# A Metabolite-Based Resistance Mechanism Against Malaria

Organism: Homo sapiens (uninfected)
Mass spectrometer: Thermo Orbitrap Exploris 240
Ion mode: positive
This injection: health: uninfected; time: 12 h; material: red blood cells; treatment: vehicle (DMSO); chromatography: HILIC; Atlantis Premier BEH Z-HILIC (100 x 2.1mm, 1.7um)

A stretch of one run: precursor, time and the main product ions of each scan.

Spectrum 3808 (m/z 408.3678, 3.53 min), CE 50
95.093 832
140.925 999
227.136 931
319.717 914

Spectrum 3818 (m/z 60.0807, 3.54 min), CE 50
43.018 999
60.081 308

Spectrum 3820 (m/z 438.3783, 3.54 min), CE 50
89.060 999
251.167 566
253.299 566
257.996 565
314.732 503
360.430 526

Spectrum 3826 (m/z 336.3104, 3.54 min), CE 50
69.628 915
94.215 829
106.273 930
120.036 999
209.434 933
243.620 984

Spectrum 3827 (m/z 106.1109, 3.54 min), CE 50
42.540 61
47.038 119
60.081 161
106.112 999

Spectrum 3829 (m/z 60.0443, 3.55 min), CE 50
43.018 315
60.044 999

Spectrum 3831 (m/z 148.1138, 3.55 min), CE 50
45.033 139
60.081 303
89.041 111
145.856 27
148.114 999

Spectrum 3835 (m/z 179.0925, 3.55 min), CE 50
42.724 837
63.781 999
65.295 942
65.371 988
116.849 938

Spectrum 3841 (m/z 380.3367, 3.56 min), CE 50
76.316 819
83.981 859
140.671 929
160.716 798
177.565 838
276.389 999
369.136 857
369.941 946

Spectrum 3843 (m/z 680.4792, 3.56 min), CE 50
202.610 945
210.356 982
390.760 999
546.604 913

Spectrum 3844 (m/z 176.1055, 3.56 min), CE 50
41.384 924
64.772 999
111.333 829
115.761 875

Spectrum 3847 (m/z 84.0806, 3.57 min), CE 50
42.034 999
84.080 170

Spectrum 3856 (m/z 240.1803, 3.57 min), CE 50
85.334 967
113.877 991
206.884 999

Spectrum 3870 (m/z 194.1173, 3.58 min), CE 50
58.065 368
107.050 448
108.081 343
111.100 377
135.044 999

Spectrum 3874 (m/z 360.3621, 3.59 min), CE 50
74.211 408
91.054 999
94.624 434
132.815 346
290.557 380
344.395 372
360.366 848

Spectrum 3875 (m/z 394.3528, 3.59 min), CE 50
53.582 824
62.457 999
63.708 818
94.619 994
94.632 879
101.080 847

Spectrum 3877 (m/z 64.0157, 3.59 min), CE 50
48.882 968
51.592 999
61.767 993

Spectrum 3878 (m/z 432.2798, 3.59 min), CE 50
75.727 999
83.419 710
89.060 845
92.025 804
285.032 765

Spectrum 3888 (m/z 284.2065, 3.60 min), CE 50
52.367 999
70.621 786
122.143 800
152.013 835
173.907 982
197.601 984

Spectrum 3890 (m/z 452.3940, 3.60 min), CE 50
55.086 752
56.262 799
57.762 788
103.231 844
117.163 837
121.177 740
165.620 879
446.679 999

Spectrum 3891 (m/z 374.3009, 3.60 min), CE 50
62.877 898
65.967 977
78.290 862
94.645 999
104.927 936
181.489 902
188.665 904

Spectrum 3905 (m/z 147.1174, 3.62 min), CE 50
45.034 137
60.081 301
62.011 109
64.927 173
67.955 96
123.965 312
147.118 999

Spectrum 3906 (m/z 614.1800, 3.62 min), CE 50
162.891 209
238.203 238
435.906 180
495.148 353
496.157 498
555.167 562
614.177 999

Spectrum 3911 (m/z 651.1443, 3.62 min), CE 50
135.095 438
347.034 495
557.167 524
615.172 999

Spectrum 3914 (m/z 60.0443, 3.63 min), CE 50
43.018 311
60.044 999

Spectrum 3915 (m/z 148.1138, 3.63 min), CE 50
45.033 137
60.081 256
89.040 132
133.969 32
148.114 999

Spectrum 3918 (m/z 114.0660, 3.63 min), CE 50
41.954 94
44.049 941
114.066 999

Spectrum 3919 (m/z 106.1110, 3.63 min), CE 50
41.946 41
47.038 35
60.081 166
106.112 999

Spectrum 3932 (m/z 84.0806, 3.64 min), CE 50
42.034 999

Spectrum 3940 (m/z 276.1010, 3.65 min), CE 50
64.693 726
94.493 817
96.299 764
96.753 770
98.459 891
183.017 929
184.290 999
230.360 965

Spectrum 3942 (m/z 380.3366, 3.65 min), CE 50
62.023 996
81.014 874
115.986 979
343.230 999

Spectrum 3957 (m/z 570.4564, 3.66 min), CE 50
125.796 756
164.393 999
427.869 812

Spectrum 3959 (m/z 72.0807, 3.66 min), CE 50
40.320 314
72.081 999

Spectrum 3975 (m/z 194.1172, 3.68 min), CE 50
61.423 488
91.643 469
100.073 448
135.044 999

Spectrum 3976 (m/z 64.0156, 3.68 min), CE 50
41.799 840
44.724 847
44.840 828
45.081 862
46.106 879
47.356 864
50.312 898
51.860 999
53.019 874
54.550 983
55.768 855
58.215 932
58.444 948
59.820 896

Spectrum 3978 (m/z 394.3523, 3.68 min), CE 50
78.094 707
287.200 999
378.919 949

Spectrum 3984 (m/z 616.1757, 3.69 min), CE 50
467.091 34
468.101 55
482.118 80
483.126 128
496.133 30
497.142 418
498.149 614
557.163 625
616.176 999

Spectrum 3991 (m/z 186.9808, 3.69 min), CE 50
81.459 740
90.190 601
119.975 999

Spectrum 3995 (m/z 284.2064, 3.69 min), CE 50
64.775 934
92.854 999
107.814 908

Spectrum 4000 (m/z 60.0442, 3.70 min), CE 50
43.018 299
60.044 999

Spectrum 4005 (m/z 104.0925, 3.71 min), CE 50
42.034 61
45.033 245
58.065 85
60.081 999

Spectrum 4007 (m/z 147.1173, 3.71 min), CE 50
45.033 271
60.081 316
64.927 147
123.965 159
147.117 999

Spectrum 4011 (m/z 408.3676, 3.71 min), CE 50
145.262 891
150.739 912
185.631 914
229.719 999
232.115 913
251.554 944
332.631 940

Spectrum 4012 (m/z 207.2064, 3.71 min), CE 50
47.996 999
76.314 666
79.526 796
93.405 789

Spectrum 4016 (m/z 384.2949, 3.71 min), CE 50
59.049 927
68.975 750
83.135 999

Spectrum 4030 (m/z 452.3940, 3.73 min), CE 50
117.191 965
167.732 978
249.276 860
259.985 930
302.354 845
310.551 965
386.645 999

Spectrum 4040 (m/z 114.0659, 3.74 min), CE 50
44.049 988
48.930 107
114.066 999

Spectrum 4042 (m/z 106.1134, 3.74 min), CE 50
47.038 30
60.081 174
103.904 28
103.985 36
106.112 999

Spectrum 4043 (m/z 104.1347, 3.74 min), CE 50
42.034 57
45.033 239
58.065 86
60.081 999

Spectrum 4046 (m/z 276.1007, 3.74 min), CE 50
54.588 581
100.195 533
112.429 595
144.946 710
151.414 536
244.076 999

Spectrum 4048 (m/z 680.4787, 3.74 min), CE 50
89.773 920
94.749 764
128.759 999
627.058 914

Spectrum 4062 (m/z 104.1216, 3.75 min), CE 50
42.034 55
45.033 277
58.065 75
60.081 999

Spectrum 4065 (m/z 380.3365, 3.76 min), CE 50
52.240 971
64.017 925
67.138 937
125.666 905
148.014 941
191.182 999

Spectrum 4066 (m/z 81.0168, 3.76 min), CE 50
40.018 855
54.034 601
81.017 999

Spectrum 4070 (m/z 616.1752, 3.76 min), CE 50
468.099 39
482.117 85
483.126 131
496.131 36
497.142 428
498.150 689
557.163 703
616.176 999

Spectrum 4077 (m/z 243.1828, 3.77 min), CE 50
104.107 999
128.856 555
190.933 539
194.039 579

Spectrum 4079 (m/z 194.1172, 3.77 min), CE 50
45.542 457
59.875 500
75.593 434
76.595 478
100.289 448
194.118 999

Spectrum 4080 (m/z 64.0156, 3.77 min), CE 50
42.193 999

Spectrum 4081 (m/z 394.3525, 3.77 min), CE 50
57.033 707
57.979 757
89.060 776
104.935 723
279.819 697
365.389 906
378.188 758
394.348 999

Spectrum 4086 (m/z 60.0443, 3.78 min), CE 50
43.018 314
60.044 999

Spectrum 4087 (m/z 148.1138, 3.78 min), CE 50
45.033 156
60.081 305
89.040 106
104.107 33
148.114 999

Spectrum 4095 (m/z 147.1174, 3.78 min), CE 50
45.034 151
60.081 206
64.927 179
66.028 79
84.070 90
123.964 249
147.118 999

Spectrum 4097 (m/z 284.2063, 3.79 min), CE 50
66.620 999
73.224 894
77.617 765
81.262 898
94.503 860
173.405 829
187.232 783

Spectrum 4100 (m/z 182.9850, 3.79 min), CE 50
49.306 834
53.445 817
62.569 795
68.407 898
80.731 999
84.705 945
96.957 860
112.353 840

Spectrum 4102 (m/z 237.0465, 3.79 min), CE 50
55.467 814
69.744 999
99.206 894
110.466 998

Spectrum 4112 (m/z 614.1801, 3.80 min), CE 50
283.880 208
371.238 205
406.442 186
481.135 246
496.156 555
555.172 717
585.299 198
614.181 999

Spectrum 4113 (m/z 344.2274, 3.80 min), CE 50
64.909 999

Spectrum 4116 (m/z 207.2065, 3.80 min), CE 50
53.092 583
53.715 572
104.107 999
107.493 605

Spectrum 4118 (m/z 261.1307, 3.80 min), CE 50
87.868 432
91.124 480
92.899 515
261.129 999

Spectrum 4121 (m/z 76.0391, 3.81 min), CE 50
63.641 211
76.039 999

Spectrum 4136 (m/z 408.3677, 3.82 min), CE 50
69.129 884
69.200 999
80.888 930
89.060 925
93.921 862
95.422 878
100.415 928

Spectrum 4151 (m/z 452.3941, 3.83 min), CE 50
54.239 810
88.877 955
90.831 910
142.769 934
155.308 915
202.277 918
221.456 985
274.159 999
276.166 979
321.543 912

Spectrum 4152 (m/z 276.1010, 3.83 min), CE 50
54.960 811
61.957 741
64.017 890
87.522 893
89.573 910
171.474 999
174.470 773

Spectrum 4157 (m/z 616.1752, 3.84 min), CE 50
468.104 70
481.111 40
482.119 107
483.127 154
496.136 52
497.142 580
498.150 999
557.163 832
616.176 797

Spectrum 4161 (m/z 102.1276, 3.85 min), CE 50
74.096 147
102.128 999

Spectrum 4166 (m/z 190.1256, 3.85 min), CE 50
43.533 688
44.608 727
54.753 765
72.805 754
94.430 999
111.905 736
145.548 771

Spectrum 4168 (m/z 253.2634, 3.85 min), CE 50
101.622 427
108.391 392
112.146 446
238.487 427
253.265 999

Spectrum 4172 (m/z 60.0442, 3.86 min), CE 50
43.018 309
60.044 999

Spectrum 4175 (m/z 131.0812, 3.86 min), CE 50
98.043 999

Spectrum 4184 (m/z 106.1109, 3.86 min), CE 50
47.038 69
60.081 210
61.084 59
106.112 999

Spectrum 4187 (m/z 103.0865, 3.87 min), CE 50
60.081 999
72.014 280
93.633 298
97.728 306

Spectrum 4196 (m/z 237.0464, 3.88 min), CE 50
85.028 906
94.929 512
210.973 533
237.046 999

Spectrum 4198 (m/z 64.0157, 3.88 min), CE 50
51.787 960
56.165 999

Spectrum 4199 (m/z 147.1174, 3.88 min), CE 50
60.081 297
64.927 260
122.033 123
123.964 247
135.072 124
147.118 999

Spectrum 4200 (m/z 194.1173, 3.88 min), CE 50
62.607 296
116.380 352
135.044 999
161.537 343
194.118 669

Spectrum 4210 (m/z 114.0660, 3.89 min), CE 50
44.049 830
114.066 999

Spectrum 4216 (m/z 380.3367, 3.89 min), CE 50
51.621 835
57.358 950
67.295 999
349.203 959

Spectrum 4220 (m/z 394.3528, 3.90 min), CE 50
60.650 427
111.250 491
118.717 467
142.505 429
143.632 476
218.869 419
394.349 999

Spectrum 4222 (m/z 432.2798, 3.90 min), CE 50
57.284 999
250.500 881

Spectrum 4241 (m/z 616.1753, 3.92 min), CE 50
467.096 42
468.103 59
482.122 85
483.128 174
496.134 61
497.142 592
498.150 999
557.163 866
616.176 820

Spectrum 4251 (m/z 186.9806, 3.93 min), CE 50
44.483 719
46.065 781
55.446 763
72.428 583
115.259 591
119.975 999
